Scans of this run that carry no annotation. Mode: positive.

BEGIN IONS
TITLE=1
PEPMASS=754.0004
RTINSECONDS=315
104.991 12
186.991 24
187.010 24
269.005 100
312.031 24
336.034 24
350.996 24
351.009 12
418.971 12
432.985 49
433.023 37
433.038 12
434.009 12
500.957 12
514.990 37
515.048 24
516.024 24
582.031 24
596.982 12
597.033 24
665.013 12
679.015 12
703.998 12
END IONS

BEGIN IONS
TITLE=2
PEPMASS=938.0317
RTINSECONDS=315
186.993 12
187.006 12
268.993 100
270.006 30
351.001 18
432.991 61
434.000 24
434.990 12
435.023 12
456.966 12
515.006 70
516.002 30
516.024 12
516.989 12
517.017 30
538.970 12
597.005 12
597.030 18
598.026 24
599.009 24
620.981 12
678.979 12
679.030 18
702.939 12
702.966 18
702.984 12
784.941 18
784.969 24
785.985 18
786.005 12
786.954 12
787.017 12
866.954 12
866.987 35
867.981 18
868.995 18
END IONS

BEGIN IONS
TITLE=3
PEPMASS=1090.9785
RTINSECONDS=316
268.991 12
433.003 12
434.009 5
435.008 7
515.016 30
515.999 17
517.017 14
597.016 17
598.009 17
599.016 23
679.030 22
680.001 16
681.005 31
761.024 30
762.013 34
763.018 97
842.959 10
843.025 28
844.008 33
844.037 24
845.017 100
925.018 16
925.091 5
926.023 17
927.032 65
1007.023 5
1008.026 6
1009.044 21
1090.986 4
END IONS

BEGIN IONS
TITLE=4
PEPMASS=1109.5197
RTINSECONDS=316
186.989 24
268.989 36
269.990 12
351.001 12
433.003 98
448.960 12
515.016 96
515.989 24
597.002 36
678.979 36
679.004 36
679.045 47
760.989 47
761.028 66
761.063 59
761.994 47
762.025 36
763.006 24
842.984 36
843.029 59
843.049 47
843.078 36
844.016 24
845.050 36
924.963 24
924.997 100
925.048 59
925.074 24
925.100 24
926.032 24
1006.987 36
1007.040 59
1007.089 24
1007.995 24
1008.053 24
1089.024 59
END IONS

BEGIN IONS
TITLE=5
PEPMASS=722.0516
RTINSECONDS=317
104.996 9
148.029 6
187.003 13
268.996 55
269.995 25
270.998 15
272.005 7
312.043 100
351.007 6
394.056 13
433.000 23
433.995 13
434.991 11
435.026 10
436.005 6
476.051 46
515.013 16
515.999 9
517.018 13
518.012 7
519.004 4
558.064 15
END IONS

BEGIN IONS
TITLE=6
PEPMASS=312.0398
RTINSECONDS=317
147.577 5
148.038 100
152.364 5
END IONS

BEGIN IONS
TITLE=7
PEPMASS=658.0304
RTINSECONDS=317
104.995 25
186.985 25
187.003 50
202.962 25
248.009 25
248.024 25
248.102 25
268.996 75
269.988 25
270.006 25
284.963 25
284.982 25
328.988 25
330.033 50
350.983 25
412.031 100
433.003 25
433.020 25
433.991 25
456.960 25
472.922 25
493.996 25
494.040 50
494.065 50
495.037 25
538.957 25
538.996 25
554.925 25
554.991 25
END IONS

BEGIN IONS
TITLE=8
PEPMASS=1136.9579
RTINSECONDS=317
432.994 14
433.014 14
514.987 21
515.009 14
515.032 14
515.995 14
516.030 14
599.019 14
678.997 14
726.975 14
784.949 14
785.000 14
808.905 28
808.949 21
843.013 14
843.029 28
844.021 14
866.925 14
866.959 14
890.892 14
890.925 28
890.980 28
925.023 14
948.942 14
948.999 21
949.038 14
972.860 14
972.904 68
972.974 78
973.014 28
1030.980 21
1031.003 21
1054.855 14
1054.914 49
1054.960 100
1055.047 14
END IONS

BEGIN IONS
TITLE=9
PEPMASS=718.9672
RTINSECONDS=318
62.976 10
104.988 30
144.920 10
160.029 10
160.042 10
186.993 71
187.012 10
226.988 62
268.996 88
284.972 10
292.962 20
308.928 41
308.972 20
308.987 30
390.943 20
390.988 100
391.021 51
412.025 20
413.015 20
433.005 30
433.034 30
456.972 20
465.137 20
472.928 20
472.952 20
472.986 41
473.010 30
494.036 30
494.052 20
495.033 30
495.061 30
515.025 30
554.927 20
594.933 20
676.911 20
676.937 30
END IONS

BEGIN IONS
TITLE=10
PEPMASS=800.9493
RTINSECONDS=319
186.987 28
187.003 14
226.984 14
268.994 71
269.024 14
292.934 14
292.955 14
292.970 14
308.941 28
308.975 14
374.949 14
390.938 28
390.955 14
390.996 57
413.010 14
432.979 28
433.014 57
456.964 14
472.907 14
472.922 14
472.956 28
472.986 100
473.008 71
473.038 14
494.015 28
495.021 14
495.068 28
514.987 14
538.937 14
538.957 28
538.986 42
554.951 57
554.984 28
554.998 28
620.967 28
636.956 42
END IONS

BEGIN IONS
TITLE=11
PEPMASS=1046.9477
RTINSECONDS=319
268.994 18
432.962 9
433.000 18
433.029 27
472.999 9
514.984 18
515.023 36
516.005 9
538.947 9
554.958 18
636.935 27
658.027 18
679.060 18
703.011 18
718.938 45
718.995 27
719.018 36
784.946 27
784.985 27
785.009 18
800.920 70
800.952 62
800.995 66
823.047 18
866.942 18
866.976 36
867.034 18
882.974 100
883.029 45
883.104 18
948.917 27
948.951 18
964.905 36
964.961 62
965.005 27
1046.934 27
END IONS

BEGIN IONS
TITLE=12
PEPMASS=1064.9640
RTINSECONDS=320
186.991 15
408.979 8
433.003 8
490.978 8
514.991 15
515.003 15
572.070 8
572.961 31
572.978 15
594.930 8
597.006 15
654.938 15
654.970 15
676.952 15
679.001 15
736.909 15
736.981 40
737.042 15
758.933 15
758.960 15
758.987 15
818.896 15
818.976 49
819.040 15
819.105 15
840.938 100
841.019 15
900.928 23
900.962 80
901.042 31
901.071 23
922.943 75
982.981 15
983.056 15
1004.968 95
1005.044 15
END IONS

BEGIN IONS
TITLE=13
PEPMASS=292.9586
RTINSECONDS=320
128.954 100
END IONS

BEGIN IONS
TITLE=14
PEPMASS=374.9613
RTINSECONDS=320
128.949 100
END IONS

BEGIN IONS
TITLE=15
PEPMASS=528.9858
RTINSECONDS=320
104.989 30
105.001 20
105.997 10
118.968 49
119.003 10
128.959 30
130.956 10
186.995 100
200.973 10
201.011 39
268.982 20
269.001 49
282.948 20
282.981 49
283.002 49
283.028 30
292.953 10
END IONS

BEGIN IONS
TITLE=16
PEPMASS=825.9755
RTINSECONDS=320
104.988 18
104.998 12
105.002 6
128.952 6
186.995 56
268.155 6
269.001 100
269.028 6
292.953 12
351.004 6
433.006 30
456.922 6
456.961 6
497.971 6
515.023 12
515.032 6
538.986 12
579.979 12
602.033 6
620.963 6
644.907 6
644.939 6
644.960 12
661.976 6
702.962 6
702.999 6
706.106 6
726.926 6
784.977 12
785.024 12
808.909 12
808.969 18
END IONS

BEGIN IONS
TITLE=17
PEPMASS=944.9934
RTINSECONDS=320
120.967 25
269.001 75
284.979 75
351.004 25
432.956 25
432.982 25
433.020 100
448.970 50
515.007 100
516.002 25
530.971 75
530.991 50
597.002 50
612.977 25
613.009 25
616.992 25
678.997 25
679.030 50
694.975 25
739.994 25
761.013 25
780.970 25
800.956 25
802.973 25
843.029 25
843.972 25
844.062 25
885.047 25
END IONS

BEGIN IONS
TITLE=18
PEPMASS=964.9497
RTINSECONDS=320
104.994 17
269.001 69
269.992 17
390.935 17
390.999 17
432.991 35
433.006 52
456.949 17
472.959 17
472.990 17
488.040 17
515.007 35
515.032 35
538.944 17
538.970 17
620.942 35
620.963 35
636.942 52
636.981 100
637.009 35
702.936 35
702.973 69
718.935 69
718.980 87
741.034 17
761.017 35
784.934 17
784.981 52
800.900 69
800.928 87
800.987 87
801.031 52
882.908 35
882.958 69
882.983 52
964.957 35
END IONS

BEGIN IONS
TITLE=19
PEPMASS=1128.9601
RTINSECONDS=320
268.991 9
269.014 9
432.997 9
433.026 9
515.013 28
636.977 19
637.009 9
678.997 9
718.923 9
718.969 9
784.973 9
785.028 9
800.916 19
800.940 19
800.987 19
801.031 9
801.047 9
842.980 9
866.938 19
866.988 19
882.920 19
882.979 58
883.008 19
905.053 19
948.956 19
948.982 37
949.016 37
964.887 19
964.966 74
965.031 28
965.057 19
1030.958 19
1031.004 19
1046.915 28
1046.993 100
1047.052 28
END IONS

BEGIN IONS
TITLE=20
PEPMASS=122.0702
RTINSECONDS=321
42.037 100
END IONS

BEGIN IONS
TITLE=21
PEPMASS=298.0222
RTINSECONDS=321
134.013 100
157.022 25
END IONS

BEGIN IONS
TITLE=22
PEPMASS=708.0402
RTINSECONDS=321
104.986 16
187.001 39
268.998 100
270.000 8
292.963 8
298.028 38
433.003 24
462.031 26
462.049 21
490.944 8
490.978 8
515.026 8
544.026 8
572.961 12
594.958 12
654.963 8
676.931 25
676.974 12
END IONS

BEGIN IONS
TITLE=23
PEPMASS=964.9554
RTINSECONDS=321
186.987 12
268.991 36
269.008 36
284.960 12
308.931 12
432.980 24
432.994 36
472.941 24
472.987 24
515.000 36
538.964 24
554.942 36
554.965 24
620.960 24
620.985 24
621.034 24
636.903 24
636.924 48
637.009 36
702.959 36
702.996 24
718.954 80
718.980 81
719.010 24
741.031 36
741.062 24
741.092 24
782.995 24
784.985 48
800.936 82
800.984 100
866.964 24
882.891 24
882.975 62
883.021 24
964.944 24
END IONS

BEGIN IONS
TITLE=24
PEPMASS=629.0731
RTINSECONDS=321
136.939 7
186.997 15
202.970 7
219.023 29
219.044 15
219.073 15
241.019 15
241.037 7
268.994 7
282.974 7
284.972 22
300.931 7
300.946 7
300.963 7
301.041 100
301.083 15
322.965 7
323.013 59
383.027 54
405.022 57
405.036 22
426.989 7
433.003 7
487.000 29
487.038 15
547.127 7
562.912 7
601.306 7
END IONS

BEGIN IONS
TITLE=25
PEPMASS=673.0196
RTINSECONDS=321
104.992 5
181.002 5
186.989 9
262.971 9
262.989 9
269.001 19
284.982 5
285.001 5
344.086 5
344.986 100
345.022 19
345.038 5
366.992 27
388.974 5
426.977 9
426.995 14
427.012 9
427.067 5
432.994 5
448.970 14
448.991 32
449.032 5
508.978 9
508.997 5
509.029 14
530.988 9
531.017 9
END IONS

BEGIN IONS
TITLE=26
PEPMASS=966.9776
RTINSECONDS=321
186.989 5
269.003 37
270.006 8
350.991 10
432.994 40
434.012 16
515.007 100
516.012 29
517.031 9
597.006 31
598.006 15
598.047 5
599.016 8
679.001 31
680.012 14
680.977 5
681.002 6
681.043 8
761.013 22
761.052 18
762.002 13
762.033 14
763.027 11
843.009 31
844.030 20
845.034 14
845.079 5
924.994 12
925.054 8
926.015 18
926.071 6
927.025 6
END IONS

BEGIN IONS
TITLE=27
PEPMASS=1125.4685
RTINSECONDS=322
186.993 67
268.998 100
269.019 33
432.985 67
514.978 33
515.020 100
515.051 33
515.983 33
596.986 33
678.983 67
840.962 33
842.973 33
843.075 67
844.030 33
845.038 33
878.912 33
919.940 33
920.431 33
920.473 33
922.935 33
924.994 33
926.020 33
948.978 67
960.893 33
960.937 33
961.460 67
961.521 67
1001.964 100
1002.463 100
1002.489 67
1002.529 67
1004.947 67
1004.973 67
1005.936 67
1043.441 67
1114.041 67
END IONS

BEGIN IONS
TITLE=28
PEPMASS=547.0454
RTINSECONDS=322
120.964 10
136.938 19
187.003 10
202.964 10
218.925 10
218.942 19
218.948 19
219.031 100
219.062 10
219.089 10
241.004 19
268.994 10
282.971 10
284.970 19
284.986 19
292.948 10
300.931 10
301.039 61
301.053 29
323.015 38
323.028 29
383.043 19
383.054 10
405.002 10
405.030 19
405.039 10
END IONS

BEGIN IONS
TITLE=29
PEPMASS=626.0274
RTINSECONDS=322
104.989 21
134.007 5
134.020 21
186.997 100
216.016 10
216.034 10
244.940 10
244.956 5
268.991 71
298.018 92
326.937 16
326.960 5
350.999 5
380.038 5
408.939 16
408.962 16
430.938 16
432.988 10
433.009 10
462.018 10
462.055 5
490.934 16
490.990 10
491.943 5
512.920 10
512.945 21
515.000 5
515.048 5
572.931 5
572.971 10
594.886 5
594.913 10
594.937 36
END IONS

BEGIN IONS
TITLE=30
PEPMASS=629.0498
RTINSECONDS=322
104.994 6
128.949 6
136.941 13
136.946 6
144.927 6
186.997 6
202.958 6
218.940 6
218.948 6
219.029 32
241.011 13
268.982 6
269.005 6
282.971 6
284.970 13
300.929 6
300.944 13
301.005 6
301.039 37
301.095 13
323.013 44
323.038 26
350.988 6
383.038 100
383.101 13
405.027 59
487.034 34
487.053 19
547.153 6
569.136 6
601.033 6
END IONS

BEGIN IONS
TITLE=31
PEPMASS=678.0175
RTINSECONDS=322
104.992 34
160.033 17
186.995 50
187.012 34
268.994 67
269.010 34
292.943 17
348.972 17
350.015 50
372.002 50
432.009 100
433.015 34
453.974 17
454.013 34
512.949 17
513.936 17
514.006 34
514.028 34
514.060 17
536.012 67
536.035 17
536.057 17
594.900 17
594.934 34
594.951 34
594.972 17
595.003 17
618.012 34
END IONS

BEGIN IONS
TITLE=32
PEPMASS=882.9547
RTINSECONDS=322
144.924 19
268.996 93
284.986 19
308.931 19
350.983 19
374.965 19
390.952 19
432.968 19
432.991 19
433.026 74
456.964 37
472.907 19
472.935 74
472.959 37
472.980 37
473.014 19
495.059 19
514.972 19
514.991 37
538.980 37
554.902 37
554.942 100
554.961 74
554.995 19
555.024 19
555.084 19
620.971 37
636.917 74
702.947 56
702.974 56
702.996 37
718.901 56
718.931 74
718.954 56
719.021 37
800.928 37
END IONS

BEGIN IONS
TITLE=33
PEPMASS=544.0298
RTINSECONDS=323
104.994 23
134.018 91
187.003 32
187.014 9
216.020 18
216.038 9
244.942 16
268.994 30
270.013 6
298.030 100
326.947 14
408.968 17
408.976 9
430.915 9
490.922 6
490.943 11
490.968 11
490.993 9
512.917 11
512.955 6
END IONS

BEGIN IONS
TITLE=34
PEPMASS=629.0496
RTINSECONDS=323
104.992 11
128.952 11
136.938 17
186.991 11
202.960 11
218.944 28
219.010 11
219.033 76
219.069 23
219.081 17
226.986 11
241.011 23
268.998 35
282.971 11
282.985 17
284.967 42
285.005 11
300.934 17
300.951 23
301.044 100
301.070 23
323.013 82
323.036 61
382.980 11
383.030 77
383.085 17
383.115 11
405.030 71
433.003 11
465.053 11
487.022 59
487.078 6
517.970 6
547.176 11
555.206 11
562.905 11
END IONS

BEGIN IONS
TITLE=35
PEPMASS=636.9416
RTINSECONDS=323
104.994 28
128.954 11
128.965 11
144.929 31
160.026 11
186.993 34
187.007 11
226.986 33
227.101 6
248.029 6
268.994 43
269.008 64
269.026 11
292.955 35
308.941 100
308.993 11
324.024 6
331.028 6
374.938 6
390.927 6
390.941 11
390.961 11
390.980 28
391.024 17
391.047 6
412.011 6
412.037 22
412.057 6
413.036 17
473.020 11
494.015 11
494.040 11
495.025 17
512.911 11
512.949 17
594.931 17
END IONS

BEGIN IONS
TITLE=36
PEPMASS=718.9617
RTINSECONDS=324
128.946 20
144.927 40
160.033 20
186.997 40
226.984 40
268.975 40
268.996 80
292.967 60
308.923 100
308.938 100
308.951 20
374.951 20
374.984 40
390.911 20
390.938 40
390.955 20
390.988 20
456.964 40
456.979 20
472.935 40
472.953 60
472.990 20
494.040 20
495.012 20
538.938 20
538.983 20
554.922 20
554.962 40
END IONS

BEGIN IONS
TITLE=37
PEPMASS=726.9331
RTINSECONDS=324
186.995 7
268.985 7
316.920 41
316.930 21
398.928 34
398.956 7
480.920 100
480.951 38
562.928 53
562.982 7
623.031 7
644.911 14
644.932 21
692.880 7
END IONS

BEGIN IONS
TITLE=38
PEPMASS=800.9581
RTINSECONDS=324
268.998 25
308.921 50
308.933 75
324.034 25
374.960 25
390.924 25
390.955 25
456.958 50
456.985 50
472.932 50
472.971 25
473.005 50
494.040 25
495.040 50
495.075 50
538.967 50
554.938 100
554.981 50
577.055 25
620.964 25
636.903 25
636.938 100
636.960 50
636.981 25
END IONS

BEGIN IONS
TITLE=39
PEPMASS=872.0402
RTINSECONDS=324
186.997 50
268.991 100
298.011 25
350.988 25
432.974 25
432.994 50
433.041 50
462.052 50
490.984 50
515.004 100
515.020 50
543.996 25
544.012 75
544.049 100
596.986 25
625.992 50
626.020 25
679.031 25
679.998 25
703.954 25
819.013 50
840.934 25
END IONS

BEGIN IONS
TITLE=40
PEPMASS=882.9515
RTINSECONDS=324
268.989 20
269.008 20
390.933 20
433.003 40
472.944 20
472.962 20
495.012 20
515.026 20
538.938 20
554.938 80
620.932 40
620.974 20
620.995 40
636.921 60
636.945 100
702.929 20
702.981 40
718.909 60
718.980 20
741.042 20
800.900 20
800.952 80
800.996 20
859.421 20
END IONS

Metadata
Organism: Homo sapiens
MS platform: ABI Sciex 6600 TripleTOF
Strain: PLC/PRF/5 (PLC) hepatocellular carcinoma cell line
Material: Cultured cells
Genotype: wild type
Sample: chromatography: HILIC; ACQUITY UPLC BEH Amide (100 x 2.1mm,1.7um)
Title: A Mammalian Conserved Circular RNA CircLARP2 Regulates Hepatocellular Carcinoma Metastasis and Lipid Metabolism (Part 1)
